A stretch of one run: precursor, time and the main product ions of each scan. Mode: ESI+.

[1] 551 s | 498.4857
[98.9861: 10 | 109.1041: 20 | 228.2327: 25 | 238.2519: 9 | 240.2692: 7 | 252.2691: 19 | 256.2695: 10 | 270.2804: 27 | 457.3349: 10 | 478.3732: 7 | 480.4764: 67 | 481.4822: 57 | 496.5828: 7 | 498.4882: 100]

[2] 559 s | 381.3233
[139.1101: 2 | 173.1098: 4 | 185.1084: 3 | 186.1161: 8 | 187.1227: 27 | 188.0854: 2 | 188.1305: 3 | 199.1286: 5 | 200.1299: 5 | 213.1389: 3 | 214.1493: 6 | 366.3005: 7 | 379.3646: 2 | 381.3264: 100]

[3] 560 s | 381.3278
[171.0564: 2 | 171.0886: 3 | 174.1176: 5 | 185.1083: 3 | 186.1140: 8 | 187.1218: 30 | 188.1274: 5 | 199.1253: 7 | 200.1281: 2 | 211.1218: 3 | 213.1347: 4 | 239.1520: 3 | 366.2993: 4 | 381.3250: 100]

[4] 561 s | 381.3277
[172.1028: 3 | 173.1088: 6 | 175.1118: 4 | 185.1080: 7 | 186.1131: 8 | 187.1232: 24 | 188.1259: 3 | 199.1296: 3 | 199.1526: 3 | 201.1316: 3 | 239.1528: 4 | 255.1315: 3 | 366.3093: 7 | 381.3260: 100]

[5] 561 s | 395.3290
[81.0708: 15 | 89.0588: 4 | 95.0842: 5 | 101.0608: 6 | 125.1316: 7 | 137.1343: 6 | 145.0977: 8 | 147.1116: 5 | 161.1307: 6 | 203.0671: 5 | 271.1979: 8 | 383.6937: 5 | 393.1531: 5 | 395.3326: 100]

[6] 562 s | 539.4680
[137.0963: 21 | 160.0811: 48 | 262.2528: 22 | 268.2594: 31 | 281.2949: 26 | 282.2826: 68 | 283.2878: 21 | 312.2573: 24 | 357.2583: 37 | 371.2610: 28 | 519.4995: 39 | 536.4389: 21 | 537.4166: 100 | 537.5338: 57]

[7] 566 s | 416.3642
[83.0859: 5 | 137.1388: 3 | 145.1070: 4 | 150.0692: 7 | 151.0753: 62 | 152.0833: 18 | 176.0849: 6 | 177.0938: 4 | 178.0943: 5 | 191.1089: 25 | 205.1232: 12 | 254.0852: 4 | 414.3732: 6 | 416.3645: 100]

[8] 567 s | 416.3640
[75.1049: 2 | 123.0760: 2 | 135.0779: 2 | 150.0669: 7 | 151.0751: 53 | 152.0796: 6 | 163.0787: 2 | 164.0820: 2 | 177.0910: 6 | 191.1051: 11 | 205.1237: 2 | 414.3811: 2 | 416.3656: 100]

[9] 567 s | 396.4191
[121.1043: 4 | 134.0786: 6 | 169.0986: 3 | 171.1179: 5 | 191.1788: 5 | 212.2071: 4 | 272.2556: 4 | 284.3096: 3 | 377.2730: 3 | 378.3699: 6 | 394.2060: 3 | 394.4086: 6 | 396.4218: 100]

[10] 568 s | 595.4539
[120.9664: 7 | 135.1158: 6 | 195.7669: 8 | 280.2600: 7 | 311.3023: 8 | 314.3188: 6 | 592.4140: 9 | 592.4874: 18 | 592.9139: 9 | 593.3204: 6 | 593.3929: 9 | 593.4379: 10 | 593.5048: 10 | 595.4573: 100]

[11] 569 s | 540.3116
[252.2719: 22 | 270.2794: 34 | 282.2802: 21 | 340.3273: 10 | 353.1653: 9 | 462.4884: 9 | 471.3415: 14 | 506.4992: 11 | 518.2966: 10 | 519.5120: 11 | 524.5071: 100 | 525.5076: 24 | 538.4313: 10 | 540.3052: 15]

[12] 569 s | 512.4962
[81.0689: 8 | 238.2526: 7 | 242.2462: 13 | 252.2667: 22 | 253.2757: 9 | 256.2630: 23 | 270.2799: 45 | 271.2827: 9 | 288.2889: 11 | 476.4853: 10 | 494.4937: 100 | 495.4993: 30 | 510.4132: 6 | 512.5032: 96]

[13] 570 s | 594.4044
[162.1031: 3 | 185.0999: 3 | 194.1141: 3 | 255.2276: 4 | 310.3192: 4 | 311.2890: 3 | 312.3192: 3 | 466.7764: 3 | 535.4683: 4 | 591.9254: 5 | 592.4122: 4 | 592.4525: 4 | 592.5130: 3 | 594.4071: 100]

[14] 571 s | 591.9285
[165.1303: 36 | 185.0289: 31 | 227.1952: 37 | 283.2644: 79 | 284.2658: 45 | 310.3104: 34 | 334.2449: 64 | 471.3375: 32 | 574.4811: 36 | 589.3535: 35 | 589.4121: 70 | 589.4471: 100 | 590.3918: 33 | 591.9310: 74]

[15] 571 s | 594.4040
[227.1985: 9 | 255.2318: 3 | 283.2649: 5 | 284.2715: 2 | 310.3098: 3 | 311.2938: 2 | 313.2726: 2 | 591.4503: 5 | 591.9234: 5 | 592.3505: 2 | 592.4242: 11 | 592.4782: 3 | 592.5364: 2 | 594.4027: 100]

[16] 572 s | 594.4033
[87.0441: 4 | 109.0932: 2 | 151.0735: 3 | 227.1995: 4 | 255.2287: 3 | 283.2637: 6 | 309.3356: 2 | 310.3092: 3 | 426.2038: 2 | 575.1628: 2 | 591.9250: 2 | 592.4019: 4 | 592.4399: 3 | 594.4036: 100]

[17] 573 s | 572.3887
[93.0782: 4 | 95.0866: 5 | 183.1767: 8 | 200.1332: 3 | 227.2052: 10 | 255.2312: 5 | 345.9838: 4 | 375.3952: 4 | 533.5981: 4 | 569.3256: 3 | 569.4861: 8 | 569.9337: 6 | 570.4075: 4 | 572.3904: 100]

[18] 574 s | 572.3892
[228.2075: 8 | 252.1828: 8 | 266.2862: 15 | 283.2625: 10 | 312.2415: 11 | 526.4700: 9 | 552.5314: 11 | 561.4039: 9 | 569.3331: 8 | 569.4682: 11 | 570.4167: 9 | 570.4786: 11 | 570.5549: 9 | 572.3970: 100]

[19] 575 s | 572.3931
[227.2017: 18 | 255.2290: 17 | 284.2897: 17 | 315.1903: 17 | 435.4103: 15 | 510.4822: 14 | 552.5347: 57 | 569.3207: 33 | 569.4167: 10 | 569.4840: 18 | 570.4100: 12 | 570.4769: 11 | 570.5440: 100 | 572.3929: 99]

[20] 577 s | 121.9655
[121.9663: 100 | 122.0734: 20 | 122.0973: 17]

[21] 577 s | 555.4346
[81.0694: 13 | 123.1205: 8 | 160.0736: 17 | 161.0795: 11 | 174.0537: 7 | 177.1001: 9 | 253.2763: 7 | 327.2784: 7 | 384.3369: 8 | 393.1937: 8 | 495.4692: 7 | 506.4854: 8 | 538.5134: 10 | 555.4367: 100]

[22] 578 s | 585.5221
[111.1159: 11 | 135.1214: 12 | 139.1139: 11 | 252.2706: 37 | 265.2508: 34 | 270.2800: 21 | 283.2646: 71 | 284.2688: 12 | 524.4998: 100 | 525.5057: 38 | 558.0151: 11 | 564.5434: 15 | 566.5206: 48 | 567.5234: 22]

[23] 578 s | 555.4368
[137.0814: 8 | 160.0547: 9 | 160.0757: 36 | 172.1218: 8 | 245.0954: 10 | 337.2568: 9 | 430.3840: 9 | 509.3865: 9 | 519.4870: 9 | 536.4911: 11 | 553.4385: 22 | 553.4736: 14 | 553.8528: 10 | 555.4345: 100]

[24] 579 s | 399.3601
[83.0494: 5 | 97.0649: 7 | 109.0585: 7 | 119.0826: 5 | 135.1185: 6 | 161.1305: 4 | 191.1421: 6 | 203.1857: 6 | 381.3239: 4 | 381.3636: 7 | 397.0809: 5 | 397.2145: 4 | 397.3474: 9 | 399.3636: 100]

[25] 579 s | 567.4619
[250.1560: 8 | 251.2357: 7 | 256.2672: 12 | 268.2638: 10 | 282.2794: 7 | 284.3083: 13 | 298.3125: 7 | 310.3166: 15 | 534.5251: 7 | 547.5374: 6 | 552.5305: 32 | 553.5291: 6 | 565.5665: 11 | 567.4590: 100]

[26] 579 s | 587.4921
[125.9076: 6 | 199.1704: 8 | 227.2002: 100 | 228.2021: 28 | 255.2313: 95 | 256.2357: 16 | 524.5005: 22 | 525.4982: 5 | 558.0190: 8 | 566.5162: 6 | 584.5341: 15 | 585.4713: 5 | 585.5341: 7 | 585.9001: 11]

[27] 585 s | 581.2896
[99.0875: 10 | 113.1260: 10 | 166.1259: 10 | 235.1640: 9 | 264.2683: 10 | 279.2295: 15 | 283.2625: 15 | 452.3622: 100 | 453.3705: 16 | 455.3631: 9 | 501.5068: 13 | 578.4890: 16 | 579.2399: 17 | 581.2906: 10]

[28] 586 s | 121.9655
[121.9649: 100 | 122.0713: 5 | 122.0991: 15]

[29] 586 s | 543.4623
[130.0869: 8 | 171.1143: 7 | 179.1749: 6 | 199.1668: 8 | 227.1984: 100 | 255.2303: 79 | 256.2329: 25 | 283.2617: 19 | 312.3272: 8 | 415.4122: 7 | 540.4381: 8 | 540.4944: 9 | 541.3841: 12 | 543.4684: 6]

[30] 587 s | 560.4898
[124.0870: 23 | 125.0864: 11 | 149.1380: 12 | 199.1744: 13 | 201.1699: 11 | 227.1984: 53 | 228.1829: 9 | 228.2003: 11 | 249.1603: 10 | 255.2326: 100 | 256.2299: 13 | 280.2617: 22 | 311.3111: 11 | 539.5183: 10]

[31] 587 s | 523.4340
[238.2481: 6 | 240.2657: 8 | 242.2551: 9 | 252.2684: 17 | 256.2652: 18 | 266.2857: 14 | 270.2775: 35 | 284.2954: 12 | 288.2950: 9 | 490.4990: 13 | 491.5025: 5 | 508.5112: 100 | 509.5140: 26 | 523.4382: 45]

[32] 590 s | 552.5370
[227.2001: 4 | 242.2484: 5 | 270.2786: 23 | 271.2999: 4 | 284.2950: 5 | 288.2888: 11 | 310.3098: 4 | 516.5186: 5 | 534.5219: 32 | 535.5285: 17 | 536.5250: 7 | 549.4578: 7 | 550.6232: 6 | 552.5377: 100]

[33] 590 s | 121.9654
[93.9295: 5 | 121.9654: 100]

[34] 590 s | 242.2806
[85.1013: 100]

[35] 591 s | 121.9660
[103.9542: 4 | 121.9657: 100]

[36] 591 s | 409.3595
[81.0686: 5 | 173.1326: 6 | 175.1481: 15 | 187.1235: 25 | 205.1914: 7 | 213.1411: 8 | 217.1974: 4 | 233.1362: 5 | 324.1788: 5 | 367.3221: 6 | 391.3332: 6 | 407.1802: 4 | 409.3615: 100]

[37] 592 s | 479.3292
[98.9819: 19 | 109.1032: 10 | 113.1311: 6 | 167.0668: 8 | 208.0642: 17 | 267.1767: 7 | 269.2368: 14 | 329.1411: 8 | 435.3719: 7 | 438.3903: 8 | 463.4884: 11 | 476.4006: 10 | 477.4464: 12 | 479.3281: 100]

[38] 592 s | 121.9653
[121.9663: 100 | 122.0959: 10]

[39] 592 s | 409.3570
[87.0257: 9 | 170.0809: 6 | 171.0939: 12 | 173.1091: 7 | 175.1174: 5 | 185.1109: 7 | 186.1167: 6 | 187.1245: 14 | 188.1201: 5 | 199.1192: 7 | 287.1945: 7 | 346.3503: 6 | 394.3458: 15 | 409.3586: 100]

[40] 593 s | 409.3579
[95.0859: 7 | 131.0722: 3 | 135.1176: 4 | 186.1122: 8 | 187.1239: 30 | 188.1182: 4 | 199.1216: 5 | 213.1383: 3 | 394.3306: 4 | 394.4524: 3 | 406.3959: 3 | 407.3742: 3 | 407.4098: 6 | 409.3557: 100]

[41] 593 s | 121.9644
[121.9652: 100 | 122.0713: 7 | 122.1007: 9]

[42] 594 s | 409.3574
[137.1306: 3 | 149.1269: 7 | 163.1458: 3 | 171.0903: 4 | 173.1033: 3 | 185.1087: 3 | 187.1230: 23 | 199.0676: 2 | 199.1221: 9 | 200.1321: 2 | 213.1355: 3 | 407.2055: 3 | 407.3328: 2 | 409.3584: 100]

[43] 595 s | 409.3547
[125.1338: 3 | 149.1351: 5 | 172.1004: 3 | 185.1042: 5 | 186.1124: 9 | 187.0899: 3 | 187.1202: 6 | 208.1109: 4 | 241.1996: 4 | 255.1864: 4 | 307.2316: 3 | 367.2376: 3 | 393.3516: 5 | 409.3589: 100]

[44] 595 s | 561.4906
[81.0680: 18 | 149.1329: 11 | 183.9386: 11 | 243.2130: 12 | 245.2335: 17 | 261.8854: 13 | 263.2398: 33 | 279.2386: 25 | 280.2349: 13 | 281.2451: 12 | 283.2773: 12 | 309.3228: 13 | 546.5124: 16 | 559.3802: 100]

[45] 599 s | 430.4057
[97.1043: 8 | 122.1069: 8 | 123.1167: 11 | 161.1326: 12 | 165.0906: 20 | 185.1418: 8 | 234.1836: 7 | 275.1877: 7 | 276.2281: 8 | 311.2953: 8 | 413.4087: 7 | 423.9629: 8 | 428.3798: 19 | 430.4059: 100]

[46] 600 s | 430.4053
[137.0996: 9 | 145.1048: 6 | 165.0911: 14 | 177.1541: 6 | 203.1067: 6 | 221.2255: 7 | 244.2144: 5 | 257.2264: 5 | 275.2060: 5 | 383.1660: 5 | 398.3470: 5 | 415.2568: 6 | 428.3988: 8 | 430.4102: 100]

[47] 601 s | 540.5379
[252.2692: 20 | 264.2668: 24 | 270.2843: 34 | 271.2827: 14 | 282.2766: 15 | 298.3099: 8 | 465.8925: 8 | 520.5066: 16 | 522.5278: 41 | 523.5311: 16 | 524.5223: 8 | 537.5263: 8 | 538.5162: 12 | 540.5383: 100]

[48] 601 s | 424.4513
[137.1326: 9 | 169.0979: 8 | 171.1404: 6 | 196.9804: 6 | 201.2040: 7 | 212.1097: 8 | 284.2925: 6 | 294.2235: 6 | 295.2225: 5 | 379.2994: 5 | 396.3457: 8 | 422.3821: 30 | 424.4540: 100]

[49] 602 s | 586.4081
[215.1855: 9 | 244.9850: 10 | 321.2611: 10 | 530.4941: 15 | 542.5336: 12 | 566.5082: 10 | 566.5620: 14 | 567.5571: 17 | 583.3784: 15 | 583.4826: 11 | 584.4431: 13 | 584.4954: 11 | 584.5724: 18 | 586.4060: 100]

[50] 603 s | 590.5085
[138.0540: 17 | 252.2708: 11 | 299.2327: 8 | 311.1899: 8 | 411.4095: 8 | 458.3925: 11 | 530.4946: 8 | 559.5126: 8 | 586.9233: 10 | 587.2947: 8 | 587.4116: 48 | 587.5500: 11 | 588.4065: 10 | 590.5114: 100]

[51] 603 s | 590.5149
[196.1398: 4 | 390.2548: 4 | 549.3658: 5 | 572.5493: 5 | 572.9929: 5 | 586.9125: 6 | 587.4148: 23 | 587.4924: 10 | 587.5419: 11 | 587.9116: 9 | 588.1962: 6 | 588.4216: 9 | 588.5466: 11 | 590.5106: 100]

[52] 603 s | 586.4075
[125.1294: 8 | 165.0968: 13 | 209.9093: 9 | 227.1994: 8 | 245.9363: 9 | 549.3707: 11 | 567.5339: 12 | 576.8453: 10 | 583.2931: 7 | 583.3887: 13 | 584.3885: 13 | 584.4659: 15 | 584.5581: 20 | 586.4049: 100]

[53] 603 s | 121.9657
[95.0640: 5 | 121.9646: 100]

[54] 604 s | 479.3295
[98.9833: 20 | 167.0639: 8 | 205.0824: 9 | 262.2182: 7 | 272.9746: 13 | 283.1762: 9 | 312.1401: 7 | 350.8343: 9 | 439.9960: 7 | 455.0177: 12 | 472.6760: 11 | 477.3912: 9 | 477.4247: 7 | 479.3233: 100]

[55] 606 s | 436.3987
[98.9838: 78 | 116.9923: 12 | 119.0903: 3 | 166.1649: 2 | 267.1789: 3 | 268.2950: 2 | 301.0065: 2 | 379.2074: 3 | 436.3935: 100]

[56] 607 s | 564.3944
[262.2542: 11 | 312.2959: 12 | 320.2340: 11 | 508.5102: 11 | 515.3165: 11 | 527.6161: 12 | 546.5432: 28 | 547.5565: 12 | 548.5353: 16 | 561.3276: 100 | 561.4000: 29 | 562.3324: 38 | 562.5148: 26 | 564.3939: 42]

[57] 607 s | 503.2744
[181.9454: 9 | 225.0926: 8 | 300.1517: 8 | 378.3196: 8 | 411.2687: 9 | 437.1934: 7 | 457.2753: 11 | 462.4148: 8 | 464.9783: 7 | 500.4601: 7 | 501.1673: 11 | 501.3225: 22 | 501.3751: 12 | 503.2761: 100]

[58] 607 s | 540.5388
[242.2430: 9 | 252.2691: 7 | 256.2621: 18 | 266.2856: 26 | 270.2769: 18 | 274.2845: 7 | 282.2763: 10 | 284.2987: 27 | 302.3148: 8 | 303.3210: 8 | 522.5234: 70 | 523.5341: 35 | 537.5316: 9 | 540.5418: 100]

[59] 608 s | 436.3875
[98.9828: 100 | 116.9956: 12 | 157.1056: 7 | 177.1640: 3 | 185.1371: 4 | 213.1069: 5 | 228.1535: 5 | 228.2054: 3 | 267.1656: 5 | 282.2214: 10 | 381.2464: 3]

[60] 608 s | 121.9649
[112.9645: 5 | 121.9657: 100]

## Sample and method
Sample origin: Homo sapiens
Acquired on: maXis
Study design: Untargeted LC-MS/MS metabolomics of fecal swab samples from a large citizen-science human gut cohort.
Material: feces
Clinical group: unhealthy (not otherwise specified)
Extract: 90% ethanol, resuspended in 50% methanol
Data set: AmericanGut3K dataset
